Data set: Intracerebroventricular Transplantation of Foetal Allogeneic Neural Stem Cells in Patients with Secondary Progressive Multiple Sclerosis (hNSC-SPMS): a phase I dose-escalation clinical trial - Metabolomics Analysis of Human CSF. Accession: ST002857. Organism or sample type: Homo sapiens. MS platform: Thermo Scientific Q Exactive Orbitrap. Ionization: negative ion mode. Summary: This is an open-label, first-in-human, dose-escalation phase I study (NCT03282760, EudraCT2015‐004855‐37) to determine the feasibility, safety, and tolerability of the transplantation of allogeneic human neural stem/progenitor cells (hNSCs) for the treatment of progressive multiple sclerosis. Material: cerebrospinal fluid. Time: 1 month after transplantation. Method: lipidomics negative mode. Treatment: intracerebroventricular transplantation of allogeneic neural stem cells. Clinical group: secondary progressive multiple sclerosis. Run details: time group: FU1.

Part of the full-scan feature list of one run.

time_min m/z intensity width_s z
2.74 243.035 7.0e4 10 -
2.74 158.858 4.4e4 6 -
2.76 429.020 1.1e5 8 -
2.76 179.904 1.0e5 26 -
2.76 223.123 9.9e4 9 -
2.77 730.177 1.2e5 4 -
2.77 223.145 8.4e4 10 -
2.78 491.999 1.2e5 9 -
2.79 530.137 1.1e5 12 -
2.79 683.092 9.7e4 5 -
2.79 418.960 8.6e4 6 -
2.79 157.086 5.4e4 14 -
2.80 433.028 1.1e5 10 -
2.80 1138.221 8.8e4 7 -
2.80 149.198 5.9e4 6 -
2.81 312.499 8.5e4 16 -
2.81 355.034 6.0e4 4 -
2.83 337.311 1.1e5 4 -
2.83 985.206 1.1e5 7 -
2.83 185.154 8.5e4 16 -
2.83 187.009 7.5e4 4 -
2.83 325.185 6.9e4 4 -
2.83 407.265 9.9e4 16 -
2.83 340.002 9.6e4 6 -
2.83 338.991 8.7e4 6 -
2.83 143.045 8.7e4 16 -
2.83 451.023 7.6e4 3 -
2.84 179.056 1.0e5 8 -
2.84 647.131 1.0e5 4 -
2.84 526.133 9.3e4 6 -
2.88 462.391 1.1e5 7 -
2.89 578.055 1.1e5 4 -
2.89 181.097 6.4e4 10 -
2.91 658.158 1.1e5 9 -
2.91 316.057 9.0e4 6 -
2.91 208.976 8.6e4 8 -
2.91 152.005 6.9e4 17 -
2.91 210.066 6.7e4 7 -
2.92 820.179 1.1e5 10 -
2.92 669.174 8.8e4 5 -
2.94 222.684 1.1e5 3 -
2.94 1000.257 1.1e5 8 -
2.94 1117.212 9.6e4 4 -
2.94 1115.212 8.9e4 7 -
2.94 239.444 5.4e4 9 -
2.95 656.068 9.0e4 7 -
2.95 164.820 8.6e4 8 -
2.95 822.167 8.0e4 5 -
2.95 223.145 6.4e4 45 -
2.95 148.076 5.7e4 44 -
2.96 299.081 6.3e4 13 -
2.96 179.056 5.5e4 21 -
2.96 467.287 4.0e4 6 -
2.97 535.154 6.6e4 3 -
2.97 884.113 6.5e4 10 -
2.97 425.277 5.4e4 3 -
2.97 376.042 5.1e4 7 -
2.98 687.114 1.0e5 18 -
2.98 613.076 9.6e4 4 -
2.98 286.166 5.3e4 13 -
2.98 207.113 4.8e4 8 -
2.98 283.761 3.4e4 4 -
2.99 143.045 5.4e4 24 -
2.99 590.070 4.6e4 6 -
2.99 339.327 4.0e4 4 -
2.99 163.087 3.8e4 49 -
2.99 157.086 3.3e4 7 -
2.99 179.082 3.3e4 4 -
3.00 571.112 9.7e4 8 1
3.00 202.029 4.6e4 14 -
3.01 582.140 9.9e4 5 1
3.01 897.153 6.6e4 7 -
3.01 163.061 5.0e4 8 -
3.01 505.106 4.5e4 4 -
3.03 585.099 1.1e5 5 -
3.03 274.972 1.0e5 6 -
3.03 389.058 1.0e5 6 -
3.03 771.116 9.8e4 5 1
3.03 305.964 9.1e4 5 -
3.03 710.165 8.7e4 4 1
3.03 521.830 8.2e4 5 -
3.03 725.125 7.1e4 8 -
3.03 306.961 7.0e4 6 -
3.03 479.072 6.7e4 9 -
3.03 232.924 6.7e4 9 -
3.03 168.036 6.0e4 7 -
3.03 1435.257 5.6e4 5 -
3.03 444.104 5.5e4 3 -
3.03 1356.279 5.2e4 5 1
3.03 886.111 5.2e4 6 -
3.03 228.966 5.1e4 4 -
3.03 693.124 4.9e4 5 -
3.03 703.144 4.9e4 7 -
3.03 714.058 4.6e4 5 -
3.03 591.069 4.3e4 5 -
3.03 397.332 4.1e4 7 -
3.03 438.823 4.1e4 10 -
3.03 190.098 2.9e4 5 -
3.03 297.580 2.9e4 4 -
3.03 321.063 2.7e4 6 -
